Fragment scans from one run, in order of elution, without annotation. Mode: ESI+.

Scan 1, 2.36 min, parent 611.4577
295.193 100 | 313.207 29 | 355.070 32 | 355.210 26 | 437.196 26 | 453.183 44 | 525.152 16 | 550.199 22 | 551.113 16 | 551.441 88

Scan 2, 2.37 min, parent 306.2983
63.045 2 | 71.087 2 | 85.101 2 | 88.112 2 | 89.061 32 | 107.071 100 | 113.061 6 | 219.175 6 | 289.276 50 | 306.302 19

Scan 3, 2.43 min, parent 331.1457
91.057 9 | 149.024 11 | 205.094 14 | 220.125 100 | 225.073 8 | 235.147 57 | 236.120 13 | 237.157 9 | 314.148 12 | 331.144 85

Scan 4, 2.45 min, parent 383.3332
69.048 6 | 81.068 4 | 119.084 13 | 197.089 2 | 262.985 3 | 301.078 7 | 322.960 8 | 322.993 16 | 339.001 3 | 383.328 100

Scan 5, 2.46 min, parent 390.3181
155.142 4 | 201.147 23 | 229.145 7 | 229.181 18 | 319.300 6 | 336.320 13 | 354.329 5 | 355.246 12 | 355.283 100 | 373.290 9

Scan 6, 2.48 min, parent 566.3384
102.127 25 | 104.109 6 | 184.074 31 | 455.138 50 | 492.359 6 | 510.355 100 | 510.390 6 | 525.211 21 | 525.233 5 | 566.331 72

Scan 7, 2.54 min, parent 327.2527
59.065 9 | 98.985 9 | 152.063 13 | 153.073 5 | 215.024 15 | 251.052 5 | 309.204 25 | 310.270 6 | 310.311 8 | 327.250 100

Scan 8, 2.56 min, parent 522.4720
88.114 70 | 350.246 6 | 356.287 24 | 377.257 5 | 379.091 18 | 434.159 9 | 449.128 9 | 449.144 7 | 505.243 11 | 522.473 100

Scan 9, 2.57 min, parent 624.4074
59.062 25 | 147.024 3 | 219.177 11 | 259.006 4 | 463.369 3 | 465.181 15 | 533.278 3 | 564.188 23 | 624.404 100

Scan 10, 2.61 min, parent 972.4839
525.178 1 | 581.241 13 | 637.305 100 | 654.332 28 | 972.482 20

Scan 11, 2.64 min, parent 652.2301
579.236 7 | 581.255 7 | 635.251 2 | 635.287 100 | 643.298 10 | 644.309 19

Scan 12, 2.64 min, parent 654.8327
337.024 8 | 393.086 7 | 469.117 5 | 525.180 24 | 526.182 1 | 581.242 76 | 582.246 6 | 635.260 1 | 637.304 100 | 638.311 18

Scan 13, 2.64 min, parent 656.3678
337.025 1 | 394.090 1 | 395.093 1 | 526.183 4 | 527.187 7 | 581.243 1 | 582.246 10 | 583.250 33 | 638.308 6 | 639.311 100

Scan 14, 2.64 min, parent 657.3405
527.187 4 | 528.187 7 | 581.239 15 | 582.242 9 | 583.248 12 | 584.248 35 | 637.302 36 | 638.308 23 | 639.312 8 | 640.313 100

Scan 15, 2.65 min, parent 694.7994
579.532 100 | 581.242 36 | 581.270 11 | 584.268 9 | 637.304 94 | 656.277 24 | 665.275 7 | 677.395 13 | 686.291 38 | 694.798 72

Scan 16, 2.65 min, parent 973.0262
525.177 2 | 581.241 14 | 582.243 5 | 637.303 100 | 638.308 46 | 654.330 27 | 655.333 14

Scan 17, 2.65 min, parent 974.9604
581.239 13 | 637.303 100 | 638.306 12 | 639.309 10 | 640.312 4 | 654.331 17 | 655.333 3 | 659.286 68 | 966.437 3 | 974.958 63

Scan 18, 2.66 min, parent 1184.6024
119.086 3 | 263.126 2 | 307.119 1 | 397.200 6 | 411.179 3 | 531.274 100 | 548.299 13 | 637.303 5 | 654.332 2 | 1184.594 45

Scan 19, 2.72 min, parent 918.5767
282.280 4 | 525.181 4 | 581.243 19 | 637.303 100 | 660.289 1 | 918.577 63

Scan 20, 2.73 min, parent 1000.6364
151.096 36 | 347.317 43 | 364.342 100 | 637.297 4 | 637.325 1 | 1000.636 31

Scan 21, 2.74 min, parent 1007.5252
369.298 100 | 370.298 83 | 371.305 28 | 637.305 65 | 638.305 19 | 654.331 17 | 724.398 12 | 724.421 16 | 947.517 44 | 1007.513 12

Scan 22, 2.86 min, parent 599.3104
69.046 26 | 119.086 23 | 263.125 9 | 307.117 7 | 397.200 16 | 411.181 5 | 531.272 100 | 538.946 4 | 543.075 8 | 599.310 74

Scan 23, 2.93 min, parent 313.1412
91.057 57 | 98.982 6 | 121.033 7 | 146.100 7 | 149.023 100 | 205.083 7 | 271.941 38

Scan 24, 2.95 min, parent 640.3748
102.128 42 | 109.084 3 | 543.059 6 | 543.082 10 | 640.375 100

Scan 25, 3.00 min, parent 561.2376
95.086 1 | 113.096 13 | 561.237 100

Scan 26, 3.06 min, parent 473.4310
59.065 24 | 88.113 100 | 413.258 5 | 473.433 68

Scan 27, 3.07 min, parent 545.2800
144.942 5 | 165.031 13 | 183.040 19 | 183.057 4 | 229.002 41 | 356.287 6 | 379.107 14 | 384.316 5 | 435.170 100 | 545.281 27

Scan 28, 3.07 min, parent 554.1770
207.035 10 | 223.062 46 | 267.001 18 | 281.053 30 | 355.070 100 | 371.099 100 | 371.132 9 | 420.197 20 | 445.119 13 | 554.172 28

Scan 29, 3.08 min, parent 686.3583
313.115 1 | 369.186 4 | 557.200 7 | 613.268 27 | 669.331 100 | 686.365 11

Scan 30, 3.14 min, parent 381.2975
67.061 3 | 172.939 1 | 216.987 1 | 240.987 2 | 260.958 11 | 301.014 5 | 381.296 100

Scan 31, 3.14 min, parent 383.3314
59.062 2 | 69.076 2 | 256.969 2 | 275.010 2 | 309.209 16 | 322.196 2 | 323.226 91 | 341.237 29 | 341.264 3 | 383.329 100

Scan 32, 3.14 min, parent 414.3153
88.112 16 | 99.121 10 | 107.071 20 | 180.973 13 | 275.255 100 | 301.144 11 | 302.137 30 | 379.349 14 | 397.285 20 | 414.320 66

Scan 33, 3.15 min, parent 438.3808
89.060 9 | 89.067 14 | 133.085 28 | 133.095 8 | 239.148 100 | 285.169 4 | 338.203 11 | 397.239 31 | 421.345 20 | 421.369 30

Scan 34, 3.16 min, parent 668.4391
309.207 36 | 310.215 32 | 323.224 64 | 324.229 84 | 327.227 20 | 341.235 23 | 342.239 32 | 608.499 100 | 608.528 18 | 668.432 66

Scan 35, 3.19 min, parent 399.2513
83.088 11 | 199.074 17 | 256.951 8 | 279.050 3 | 299.161 25 | 338.970 33 | 341.202 9 | 353.328 12 | 356.988 6 | 399.246 100

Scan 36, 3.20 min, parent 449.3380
59.063 13 | 104.993 12 | 307.245 4 | 315.227 7 | 329.228 6 | 367.280 100 | 389.260 40 | 405.255 3 | 407.260 12 | 449.333 12

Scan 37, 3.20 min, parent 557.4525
59.065 59 | 210.035 5 | 226.052 17 | 269.990 12 | 358.072 28 | 372.228 7 | 374.104 70 | 497.344 25 | 557.449 100

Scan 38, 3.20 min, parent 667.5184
309.208 15 | 323.224 40 | 327.219 5 | 341.234 13 | 359.246 1 | 383.249 8 | 401.265 2 | 607.492 32 | 625.508 5 | 667.513 100

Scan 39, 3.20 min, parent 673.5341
329.241 100 | 347.256 2 | 367.278 16 | 389.265 6 | 613.507 5 | 631.514 2 | 673.529 59

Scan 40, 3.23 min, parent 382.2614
323.226 100 | 341.196 2 | 341.236 35 | 382.264 51

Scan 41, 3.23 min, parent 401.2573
59.065 9 | 323.226 100 | 341.235 62 | 343.195 5 | 361.198 9 | 366.351 14 | 383.245 5

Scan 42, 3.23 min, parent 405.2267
69.072 2 | 201.145 3 | 237.236 8 | 272.238 4 | 323.224 53 | 341.233 14 | 345.176 4 | 364.248 9 | 382.273 3 | 405.229 100

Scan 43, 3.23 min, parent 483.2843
113.096 58 | 157.972 10 | 198.997 4 | 323.226 20 | 341.194 16 | 371.201 32 | 382.264 37 | 423.252 7 | 442.303 6 | 483.287 100

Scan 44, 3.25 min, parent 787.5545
309.207 14 | 383.240 6 | 443.268 100 | 607.503 11 | 667.518 79 | 668.517 10 | 685.525 7 | 727.461 10 | 727.543 37 | 787.558 79

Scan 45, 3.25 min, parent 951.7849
309.209 2 | 323.227 5 | 341.235 1 | 383.245 2 | 607.494 16 | 625.517 2 | 667.518 100 | 685.524 5 | 891.769 10 | 951.786 25

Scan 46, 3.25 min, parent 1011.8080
309.211 2 | 443.268 2 | 667.464 2 | 667.515 100 | 685.531 4 | 727.534 10 | 951.721 3 | 951.776 7 | 951.808 4 | 1011.812 75

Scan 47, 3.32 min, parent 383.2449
278.927 4 | 322.988 4 | 323.224 100 | 324.228 3 | 339.004 9 | 341.240 30 | 342.244 3 | 359.258 4 | 366.290 9 | 383.246 8

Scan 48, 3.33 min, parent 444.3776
59.063 73 | 310.215 5 | 323.231 9 | 324.229 34 | 341.226 5 | 342.237 8 | 384.243 9 | 384.267 5 | 399.961 5 | 444.379 100

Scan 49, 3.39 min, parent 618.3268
88.113 14 | 601.345 3 | 616.354 1 | 618.331 100

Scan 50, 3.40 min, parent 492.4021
102.128 100 | 251.049 13 | 307.120 4 | 325.214 4 | 363.172 37 | 419.236 32 | 429.114 5 | 457.196 3 | 475.299 45 | 492.402 35

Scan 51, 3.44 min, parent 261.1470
98.975 100 | 99.978 33 | 116.986 8 | 141.002 9 | 158.010 11 | 159.031 30 | 160.000 40 | 200.020 10 | 201.064 8 | 219.054 9

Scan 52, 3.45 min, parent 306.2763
88.110 7 | 113.058 17 | 171.139 4 | 203.148 3 | 219.173 16 | 271.195 2 | 289.132 3 | 289.229 5 | 289.268 7 | 306.276 100

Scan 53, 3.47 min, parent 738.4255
102.128 100 | 348.186 4 | 449.365 20 | 634.302 12 | 659.286 24 | 721.395 25

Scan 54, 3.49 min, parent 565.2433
159.082 3 | 215.141 5 | 223.050 9 | 279.117 14 | 377.091 3 | 453.137 10 | 509.186 46 | 509.225 4 | 521.217 6 | 565.248 100

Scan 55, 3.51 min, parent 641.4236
111.090 1 | 203.140 3 | 219.175 100 | 219.204 2 | 250.177 1 | 251.182 2 | 624.379 3 | 624.407 3 | 639.351 2 | 641.425 41

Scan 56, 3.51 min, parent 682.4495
59.063 19 | 119.085 18 | 237.165 16 | 429.187 13 | 531.259 21 | 608.258 22 | 609.280 41 | 665.326 45 | 665.354 33 | 682.453 100

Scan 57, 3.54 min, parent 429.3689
59.062 100 | 102.126 7 | 412.183 29 | 429.363 96

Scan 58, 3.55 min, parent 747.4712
276.100 12 | 413.276 10 | 438.212 12 | 456.214 11 | 506.192 67 | 562.257 48 | 618.316 100 | 674.377 34 | 730.458 20 | 747.465 71

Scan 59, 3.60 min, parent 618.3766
88.113 31 | 531.261 7 | 531.311 2 | 618.378 100

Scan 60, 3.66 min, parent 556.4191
133.064 7 | 177.091 72 | 357.067 4 | 371.204 12 | 371.233 4 | 373.101 5 | 414.265 5 | 494.234 3 | 539.280 4 | 556.419 100

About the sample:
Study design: Human vitreous was collected during surgery from patients with different eye diseases and profiled for amino acids and lipids. The design compares diagnosis groups: epiretinal membrane, proliferative diabetic retinopathy and retinal detachment. No treatments were applied.
This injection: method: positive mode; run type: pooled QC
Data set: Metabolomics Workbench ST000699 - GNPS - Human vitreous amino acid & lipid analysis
